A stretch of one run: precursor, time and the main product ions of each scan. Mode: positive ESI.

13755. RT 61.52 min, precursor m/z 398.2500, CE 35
199.080=17
207.136=23
257.154=15
267.222=75
270.267=23
275.190=25
284.227=22
288.226=14
292.212=15
293.111=20
310.157=43
324.850=17
344.222=25
351.848=40
362.244=344
363.004=14
376.362=27
380.333=1000
388.754=48

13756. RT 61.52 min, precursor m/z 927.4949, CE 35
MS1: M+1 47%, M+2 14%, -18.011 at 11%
501.284=150
543.427=288
564.391=282
664.648=209
678.447=233
683.624=204
695.450=300
713.721=149
714.918=195
749.753=312
796.476=297
799.692=381
823.809=567
826.880=208
828.685=466
831.547=168
844.505=178
855.205=296
855.857=166
867.030=409
870.441=1000
873.373=289
878.792=168
879.951=814
899.873=405
909.607=251
912.433=333
913.824=241

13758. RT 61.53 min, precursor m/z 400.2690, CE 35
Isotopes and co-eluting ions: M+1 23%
146.899=17
160.905=14
212.988=13
241.228=21
259.146=46
269.227=11
277.299=103
286.236=19
294.266=11
295.162=29
296.191=41
312.268=46
314.296=45
324.238=35
346.336=117
347.322=12
354.305=12
364.348=912
382.328=1000

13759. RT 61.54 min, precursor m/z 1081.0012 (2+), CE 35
899.331=78
950.388=105
955.439=137
1020.390=80
1141.306=79
1142.614=74
1162.586=90
1206.623=81
1207.670=124
1243.205=71
1820.572=276
1873.898=288
1895.880=103
1900.037=76
1906.713=71
1911.075=186
1920.637=110
1924.410=71
1928.919=167
1933.477=1000
1939.980=971
1952.990=691
1956.392=282
1960.549=726
1969.308=249
1971.750=896
1977.941=235
1979.776=135

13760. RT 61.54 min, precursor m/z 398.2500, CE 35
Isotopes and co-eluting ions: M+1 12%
144.060=10
206.877=18
239.297=10
257.198=27
267.256=36
270.184=27
275.309=28
299.356=14
310.093=60
334.358=15
344.258=21
352.238=22
362.387=317
380.274=1000
389.425=25

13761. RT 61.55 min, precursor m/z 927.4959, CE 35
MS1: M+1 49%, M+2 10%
323.125=96
423.520=287
434.430=472
560.827=287
599.286=379
639.681=435
762.469=472
778.614=545
779.469=148
783.134=219
792.504=191
796.850=1000
797.673=751
813.044=99
821.669=217
834.962=452
846.218=407
851.974=171
854.559=272
855.776=525
870.726=661
883.767=308
894.255=414
897.332=469
905.136=128
905.879=517
909.103=206
918.098=328

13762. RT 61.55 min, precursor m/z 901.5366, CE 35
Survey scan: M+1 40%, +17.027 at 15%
509.078=148
543.184=235
563.292=299
602.886=136
640.135=148
642.624=168
655.659=144
657.350=466
665.373=151
688.319=201
691.481=148
728.756=192
752.723=196
753.532=376
762.229=142
770.400=549
772.097=184
789.615=249
792.283=466
797.149=161
803.053=554
808.112=157
815.993=155
820.484=179
830.469=181
857.931=650
883.203=1000
884.264=252

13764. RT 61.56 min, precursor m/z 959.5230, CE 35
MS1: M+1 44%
356.320=276
373.821=549
549.825=325
698.180=319
713.715=288
765.385=505
770.076=351
807.525=639
810.460=282
828.500=849
846.612=337
867.564=549
873.941=336
881.960=359
886.171=357
891.860=288
893.581=970
897.498=345
900.554=318
901.587=570
905.668=391
913.529=273
941.111=511
942.584=560
943.933=1000
944.941=676
945.685=651
948.241=525

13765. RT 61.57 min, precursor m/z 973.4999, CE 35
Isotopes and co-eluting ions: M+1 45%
360.149=207
428.238=218
455.240=241
661.251=270
728.241=393
729.355=360
753.128=265
760.247=270
767.505=224
780.594=952
814.595=234
841.467=545
842.364=298
843.324=232
860.609=362
870.579=385
873.717=803
882.414=211
886.329=354
891.395=309
900.187=262
904.621=513
908.642=436
923.503=314
937.213=427
938.752=461
955.546=1000
960.488=280

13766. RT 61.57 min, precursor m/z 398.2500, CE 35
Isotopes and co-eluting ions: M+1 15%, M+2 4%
202.959=14
260.222=10
267.257=57
268.033=15
270.039=15
275.243=10
283.994=19
310.177=93
311.303=12
321.995=21
324.869=23
327.406=14
328.108=13
334.349=14
344.260=11
362.383=404
380.263=1000
381.116=11
389.158=11

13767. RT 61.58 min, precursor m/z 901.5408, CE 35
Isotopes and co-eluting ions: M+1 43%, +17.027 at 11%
301.138=76
518.322=76
542.591=151
591.373=79
605.588=96
611.583=95
626.907=95
628.237=118
639.570=202
657.344=463
683.195=93
690.211=212
697.719=116
735.416=181
743.576=98
752.877=144
755.443=141
770.459=1000
787.528=390
796.708=252
798.338=136
830.071=173
830.709=137
854.119=94
873.197=91
882.670=88
883.579=168
892.720=266

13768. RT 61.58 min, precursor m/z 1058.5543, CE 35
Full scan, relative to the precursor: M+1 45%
439.274=107
618.719=51
688.716=212
693.279=347
822.803=701
835.399=67
839.207=104
856.611=289
868.463=151
879.981=560
891.690=214
896.444=326
906.484=328
921.758=167
923.577=292
940.655=162
942.656=413
952.723=787
993.171=370
1028.912=207
1032.401=1000
1040.605=446
1041.645=71

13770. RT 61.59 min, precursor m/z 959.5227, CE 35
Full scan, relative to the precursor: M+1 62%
555.715=235
666.346=367
669.438=358
679.044=483
685.083=455
697.037=493
715.286=264
766.868=610
782.366=451
788.469=233
799.666=406
808.202=422
827.238=282
828.492=541
837.500=553
847.790=242
857.355=286
860.751=1000
870.607=695
884.149=507
884.960=283
895.258=424
899.708=297
908.745=255
915.667=555
937.011=896
941.363=821
942.380=430

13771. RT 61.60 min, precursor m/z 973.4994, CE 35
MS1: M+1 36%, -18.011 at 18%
317.022=165
441.371=147
536.277=147
563.288=113
580.352=262
633.657=134
712.225=233
729.368=222
739.486=110
768.735=152
784.662=167
796.471=188
824.263=111
832.519=158
842.045=212
884.304=511
885.181=216
903.520=329
904.808=156
909.890=162
911.262=160
915.685=363
917.679=161
919.611=277
928.322=368
941.650=280
955.269=1000
956.075=113

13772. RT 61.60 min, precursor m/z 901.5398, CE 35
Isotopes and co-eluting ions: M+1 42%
397.135=214
442.171=354
545.851=221
590.417=192
612.077=369
623.394=212
639.309=194
680.303=241
708.873=771
725.087=508
737.277=267
743.221=480
754.947=286
770.454=1000
778.569=437
780.663=624
782.463=503
789.554=390
807.428=302
811.718=444
815.802=251
844.559=882
872.054=300
875.155=363
878.350=285
879.168=278
879.863=223
883.621=686

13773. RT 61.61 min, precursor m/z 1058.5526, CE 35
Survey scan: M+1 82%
470.942=156
669.427=185
711.583=1000
714.405=186
762.721=217
780.998=245
796.485=259
801.893=563
814.533=243
816.630=198
832.011=145
846.288=424
854.751=274
865.518=238
869.576=403
882.560=223
904.548=186
910.215=260
910.909=291
927.408=148
943.774=206
957.307=220
983.390=339
992.641=181
1031.298=166
1040.435=529
1041.385=525
1043.411=263

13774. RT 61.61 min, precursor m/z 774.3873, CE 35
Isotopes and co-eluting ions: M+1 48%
337.237=75
347.181=25
365.215=246
410.283=118
494.242=56
512.265=1000
529.278=17
545.577=13
570.242=11
591.325=10
595.005=11
609.383=26
627.194=11
642.477=77
643.124=11
646.590=11
667.643=20
727.037=11
730.457=40
755.481=21
756.401=63

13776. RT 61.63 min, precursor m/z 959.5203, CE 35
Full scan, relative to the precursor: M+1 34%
543.246=232
597.726=245
617.355=268
638.148=243
651.690=232
653.136=283
667.938=250
752.738=323
757.573=356
796.727=222
799.432=229
804.138=236
818.827=307
826.604=572
828.662=831
830.569=206
841.075=567
847.218=180
880.021=235
886.540=580
888.831=299
903.798=254
909.212=450
909.917=327
915.208=273
916.862=881
936.020=1000
940.925=566

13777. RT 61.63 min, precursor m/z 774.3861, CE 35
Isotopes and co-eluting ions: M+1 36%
263.217=18
337.152=75
365.141=375
410.168=220
486.040=13
494.243=28
512.233=1000
512.906=18
529.330=23
530.261=17
580.882=13
587.915=12
592.322=11
642.371=60
687.081=33
698.743=14
717.299=21
718.542=11
753.478=16
755.739=20
756.546=16
765.597=13

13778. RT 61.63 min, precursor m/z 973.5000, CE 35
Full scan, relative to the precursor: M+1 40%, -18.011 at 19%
294.281=463
527.121=342
613.114=400
625.331=467
729.208=539
780.383=561
788.163=471
794.581=256
802.120=304
810.362=586
814.154=630
818.083=256
842.434=571
851.690=653
857.876=445
860.479=268
862.820=381
868.854=253
870.419=269
907.545=510
912.246=318
916.151=1000
929.654=527
930.487=275
936.458=329
948.984=477
955.460=472
962.167=513

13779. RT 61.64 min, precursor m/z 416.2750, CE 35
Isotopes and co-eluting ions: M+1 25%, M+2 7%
210.064=38
273.274=237
284.909=11
299.203=519
352.260=13
370.301=298
380.301=21
398.220=1000

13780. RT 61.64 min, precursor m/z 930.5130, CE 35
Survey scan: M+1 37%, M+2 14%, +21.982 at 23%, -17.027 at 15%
358.124=92
408.218=81
410.333=91
489.376=150
499.468=49
521.308=186
554.552=43
555.304=60
623.173=122
624.250=79
636.380=174
640.312=207
651.659=54
652.330=53
668.348=1000
686.300=118
697.421=50
743.064=43
764.949=136
765.560=282
781.415=46
798.674=240
799.457=950
821.338=44
879.691=45
880.980=72
911.669=106
912.432=139

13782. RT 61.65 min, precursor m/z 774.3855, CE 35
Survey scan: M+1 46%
263.082=27
337.191=138
347.115=32
365.102=310
396.382=16
410.168=219
494.338=63
512.245=1000
593.392=11
608.298=12
614.057=12
641.749=20
642.515=11
659.243=17
708.566=23
716.512=21
719.781=19
724.128=18
729.581=11
732.201=19
746.789=22
756.328=26
764.703=19

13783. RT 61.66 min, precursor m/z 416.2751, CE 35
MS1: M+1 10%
210.106=56
227.170=13
273.270=321
285.080=20
299.152=607
352.110=18
370.305=432
380.354=18
397.681=125
398.306=1000

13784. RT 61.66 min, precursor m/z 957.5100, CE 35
576.738=396
640.605=334
678.684=621
686.764=430
713.046=333
713.693=609
729.349=523
749.686=414
760.892=353
764.751=439
766.186=353
793.187=613
805.470=353
810.761=331
816.127=558
826.124=567
832.437=635
835.690=427
839.231=565
881.761=338
891.129=556
895.689=365
896.908=573
900.537=654
913.597=1000
921.947=813
924.267=630
939.117=541

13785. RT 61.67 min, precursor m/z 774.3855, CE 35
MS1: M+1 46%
245.281=20
263.210=21
336.948=37
338.192=80
347.312=72
365.032=316
366.213=186
382.310=20
400.193=17
410.345=182
411.249=127
494.238=40
495.396=35
512.202=787
513.318=1000
517.307=14
660.070=50
668.819=20
684.693=24
698.302=17
708.328=14
717.026=19
729.559=18
735.552=15
738.160=14
749.914=16
757.112=28
757.739=16

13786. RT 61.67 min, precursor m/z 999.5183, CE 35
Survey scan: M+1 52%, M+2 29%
548.235=82
605.707=466
626.468=325
641.393=298
642.411=326
752.230=614
867.350=540
933.230=114
966.252=1000

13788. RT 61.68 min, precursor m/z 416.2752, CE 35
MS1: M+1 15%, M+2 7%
210.004=49
273.278=271
285.222=18
299.179=621
352.234=20
370.320=384
380.290=10
398.225=1000

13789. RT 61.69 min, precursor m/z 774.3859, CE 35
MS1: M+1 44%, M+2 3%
245.064=26
337.266=93
338.240=47
347.267=41
365.141=424
366.127=240
410.200=141
411.286=94
494.147=69
495.067=30
508.959=21
512.217=742
513.234=1000
558.986=22
592.194=22
610.500=28
617.416=32
632.263=36
643.294=50
653.184=22
688.098=26
716.880=39
723.855=22
725.212=21
725.954=25
756.160=43
757.474=112
766.871=47

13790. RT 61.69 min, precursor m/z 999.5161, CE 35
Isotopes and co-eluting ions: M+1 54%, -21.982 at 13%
357.956=343
421.464=175
542.310=288
556.580=719
620.469=645
672.385=311
723.247=182
735.434=657
750.524=386
755.290=584
756.366=414
758.447=214
771.385=281
797.086=600
808.482=448
818.869=186
835.496=205
838.667=421
849.790=570
867.243=205
873.206=229
886.811=561
888.482=552
901.592=302
949.094=172
964.967=135
981.808=1000
984.522=765

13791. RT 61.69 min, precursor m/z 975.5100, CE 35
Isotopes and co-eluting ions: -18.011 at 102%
421.964=131
472.748=123
673.705=98
691.885=102
710.492=208
713.470=102
729.994=100
730.601=121
785.603=102
809.544=182
825.207=302
826.499=124
833.560=154
835.804=190
840.941=111
843.339=1000
844.406=135
854.874=119
861.131=137
872.791=133
901.081=97
903.561=110
928.585=97
956.508=164
957.539=354
962.824=149
963.991=167
966.110=140

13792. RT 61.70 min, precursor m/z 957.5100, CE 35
639.338=215
733.744=531
753.605=189
764.439=558
794.268=773
808.908=211
814.376=250
822.413=208
825.642=185
826.496=299
831.807=455
839.363=207
844.059=307
844.697=264
854.400=192
859.684=191
875.071=249
876.024=1000
884.825=432
891.498=561
900.641=647
911.638=225
913.798=515
914.898=319
936.226=194
939.470=702
947.369=334
948.525=498

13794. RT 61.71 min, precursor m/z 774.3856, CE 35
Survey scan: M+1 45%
263.279=28
337.187=83
338.149=63
347.258=59
348.307=24
365.105=401
366.195=158
410.267=226
411.270=40
433.064=17
441.282=12
464.545=13
494.419=44
495.290=26
497.080=15
512.259=1000
513.276=770
588.242=20
628.413=13
643.367=16
690.209=12
709.914=13
729.357=13
734.856=25
756.578=15
757.424=49
758.027=17
761.018=18

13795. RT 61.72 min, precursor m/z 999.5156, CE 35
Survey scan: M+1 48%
362.740=179
399.221=118
455.460=199
607.572=142
618.538=161
635.801=282
688.425=133
724.495=113
735.699=134
800.562=159
811.177=318
817.562=306
839.981=140
852.331=298
860.228=530
865.887=117
877.062=368
881.561=172
882.877=281
886.888=513
889.443=169
899.734=223
909.589=1000
927.649=225
976.484=397
978.071=936
981.655=208
982.843=155

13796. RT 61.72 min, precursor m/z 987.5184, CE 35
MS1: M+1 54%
444.325=353
578.252=473
579.237=318
599.593=327
612.275=331
676.560=461
691.583=323
696.917=371
700.647=467
725.380=1000
757.118=296
765.689=422
836.626=230
855.420=383
856.476=544
872.394=231
874.268=484
877.836=303
886.499=667
909.712=465
941.705=842
943.225=223
945.720=378
947.056=591
958.201=373
964.656=348
968.805=707
970.730=223

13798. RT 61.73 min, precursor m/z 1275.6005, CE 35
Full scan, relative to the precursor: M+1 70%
490.281=468
594.301=398
646.355=286
688.065=237
768.608=489
877.743=438
912.598=243
919.263=356
935.397=286
937.006=311
957.542=459
1013.455=246
1026.262=351
1143.575=208
1144.368=332
1145.698=902
1147.806=548
1161.970=529
1178.047=286
1179.605=211
1192.672=213
1210.306=693
1228.428=217
1235.395=354
1255.462=1000
1258.185=851
1258.926=543
1265.120=316

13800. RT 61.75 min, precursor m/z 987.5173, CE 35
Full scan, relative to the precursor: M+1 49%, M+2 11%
458.125=382
526.455=202
557.251=317
597.495=283
612.261=177
613.144=789
614.321=186
624.503=211
641.237=261
643.257=211
725.564=345
742.379=338
756.068=368
769.110=248
771.451=375
774.984=343
796.974=373
847.031=209
855.689=186
868.368=251
896.988=276
905.992=371
911.152=169
928.519=339
937.399=394
947.466=509
961.093=453
969.783=1000

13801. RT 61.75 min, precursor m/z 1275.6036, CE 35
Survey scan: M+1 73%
644.577=196
669.153=231
700.369=226
703.216=184
764.695=224
812.757=435
819.538=466
856.130=828
859.877=364
912.336=159
942.488=470
980.443=282
1018.387=170
1036.044=250
1051.386=276
1061.703=411
1071.188=426
1074.172=461
1109.831=397
1112.907=179
1144.564=282
1156.893=340
1159.765=357
1193.200=282
1235.618=423
1239.020=337
1255.941=1000
1257.813=248

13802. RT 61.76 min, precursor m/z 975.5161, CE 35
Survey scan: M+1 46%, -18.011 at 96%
403.406=162
543.382=155
558.703=198
614.255=153
650.912=204
661.057=169
713.566=350
731.421=219
747.412=238
795.499=207
807.543=171
813.250=184
825.787=305
836.611=233
843.495=333
844.553=1000
848.997=254
851.754=228
854.850=162
875.247=250
908.538=216
931.946=175
937.097=194
939.420=327
953.857=244
956.734=188
957.574=316
960.107=438

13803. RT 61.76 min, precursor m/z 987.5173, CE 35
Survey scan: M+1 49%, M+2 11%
403.464=205
440.505=267
631.428=282
675.545=648
698.546=286
701.259=413
710.690=558
725.418=547
726.233=331
730.497=249
743.437=201
757.659=288
783.695=285
785.169=310
797.634=541
799.367=307
856.462=618
857.349=293
858.940=590
865.984=376
871.447=907
895.235=857
900.053=193
902.514=350
940.384=239
944.630=875
948.246=862
970.484=1000

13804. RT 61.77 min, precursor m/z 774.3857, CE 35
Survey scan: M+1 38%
263.042=29
264.152=30
337.305=40
338.151=43
365.181=242
366.219=179
367.248=52
410.189=91
411.198=185
412.369=34
495.264=53
496.304=31
512.201=387
513.209=1000
514.305=434
610.841=37
614.189=35
647.321=27
653.835=53
663.526=43
673.242=39
687.603=53
722.628=32
725.692=35
742.935=45
757.276=95
758.305=46
763.965=33

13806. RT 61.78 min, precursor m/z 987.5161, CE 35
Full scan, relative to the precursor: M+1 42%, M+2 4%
481.353=201
502.468=248
543.205=228
565.285=289
595.428=253
671.406=244
696.629=232
697.673=498
708.856=222
725.308=1000
742.740=423
762.356=343
771.149=541
798.862=209
805.708=329
820.208=278
841.001=526
855.679=312
869.074=357
874.610=287
884.448=337
903.745=877
904.920=219
951.411=218
954.435=754
955.920=506
966.533=241
969.403=236

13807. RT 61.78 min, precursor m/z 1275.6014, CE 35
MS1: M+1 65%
665.839=446
717.249=663
736.483=666
758.322=791
820.045=594
821.054=839
911.607=657
913.329=570
946.567=628
951.564=984
957.541=557
976.420=450
996.437=972
1031.168=934
1035.887=539
1094.494=688
1118.084=845
1121.492=769
1157.677=801
1159.856=716
1161.962=820
1162.851=729
1173.608=571
1188.649=689
1207.400=968
1209.510=480
1225.329=916
1257.454=1000

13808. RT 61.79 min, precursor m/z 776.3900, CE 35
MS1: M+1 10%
263.191=13
295.111=14
320.062=12
337.151=29
338.218=74
339.027=25
348.277=32
365.163=198
366.107=236
367.174=72
376.862=16
410.374=104
411.291=135
412.227=48
495.225=62
512.161=310
513.178=1000
514.285=379
578.031=13
609.800=28
611.056=24
616.770=28
624.081=44
707.112=21
710.644=20
720.808=25
732.289=48
758.279=33

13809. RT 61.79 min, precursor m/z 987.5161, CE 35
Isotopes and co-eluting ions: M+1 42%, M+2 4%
513.464=442
563.539=411
595.213=467
599.223=410
613.385=365
614.237=448
631.347=608
636.996=537
710.437=331
725.842=830
768.711=370
782.182=335
784.348=370
838.282=327
840.823=771
842.132=327
857.700=506
899.649=692
902.321=681
921.111=704
934.024=439
946.272=596
948.099=463
957.211=483
965.693=622
967.622=494
970.735=752
972.131=1000

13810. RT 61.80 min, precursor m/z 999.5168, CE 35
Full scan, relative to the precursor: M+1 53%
444.254=173
445.493=224
479.450=287
536.370=460
619.595=182
676.881=322
754.624=267
772.547=451
776.645=428
793.439=356
807.802=478
809.178=168
823.672=690
835.575=258
841.456=497
868.614=269
869.555=763
886.920=267
887.712=609
902.063=674
925.694=287
927.074=972
950.239=840
951.437=1000
953.006=432
964.643=892
982.833=530
983.664=400

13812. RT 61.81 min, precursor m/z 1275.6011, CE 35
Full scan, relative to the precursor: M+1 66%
700.674=115
717.280=156
813.374=87
828.543=91
854.697=492
871.807=144
886.453=52
934.415=89
953.758=164
971.228=337
977.603=144
993.760=48
1010.918=98
1012.544=68
1068.796=173
1102.038=433
1111.766=200
1126.428=248
1127.356=96
1128.638=38
1134.308=335
1161.680=107
1162.675=214
1197.024=651
1199.429=1000
1214.414=363
1254.376=67

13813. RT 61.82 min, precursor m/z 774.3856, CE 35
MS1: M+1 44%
263.136=24
337.145=62
338.060=36
339.257=40
347.194=50
348.301=16
365.219=257
366.202=214
367.140=73
410.274=90
411.293=174
412.272=54
442.464=15
494.485=28
495.215=46
496.423=18
509.251=11
512.299=454
513.232=1000
514.227=370
557.385=12
610.189=11
627.192=26
663.103=18
691.727=16
723.629=11
732.992=11
757.435=39

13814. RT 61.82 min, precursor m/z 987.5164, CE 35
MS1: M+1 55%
550.608=272
681.410=408
709.321=229
725.530=501
726.541=239
744.521=259
770.547=348
792.410=333
802.422=218
830.437=374
846.088=217
856.668=398
857.307=242
865.123=394
868.614=282
871.309=395
873.123=278
875.779=387
883.790=613
888.870=242
897.737=510
921.229=312
953.025=613
966.589=319
969.349=543
970.539=1000
971.697=379
976.126=268

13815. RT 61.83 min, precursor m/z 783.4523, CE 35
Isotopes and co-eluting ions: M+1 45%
411.296=132
459.108=105
520.716=63
550.429=104
559.449=63
561.445=62
565.455=101
581.646=73
598.738=95
600.567=131
638.686=113
652.504=98
660.906=154
666.307=151
668.377=155
676.974=141
686.497=59
693.023=203
708.342=82
715.515=219
717.527=259
718.326=109
733.694=301
735.904=371
747.206=241
761.289=137
765.220=1000
774.346=116

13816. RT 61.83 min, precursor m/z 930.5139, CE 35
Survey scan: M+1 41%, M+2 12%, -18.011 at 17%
363.142=54
410.303=52
476.118=47
489.274=256
490.699=90
521.225=254
523.387=114
555.189=223
623.342=86
636.509=185
640.377=203
651.397=75
652.596=59
667.924=311
668.544=848
685.489=227
686.342=152
726.682=65
737.187=48
765.363=191
771.390=98
798.395=217
799.453=1000
813.439=61
839.403=114
890.491=127
911.601=57
912.691=222

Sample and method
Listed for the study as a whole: food metagenome, blank sample
Mass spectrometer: LTQ-FT (Thermo Fisher Scientific)
Sample: organism: food metagenome; food: Natto
Data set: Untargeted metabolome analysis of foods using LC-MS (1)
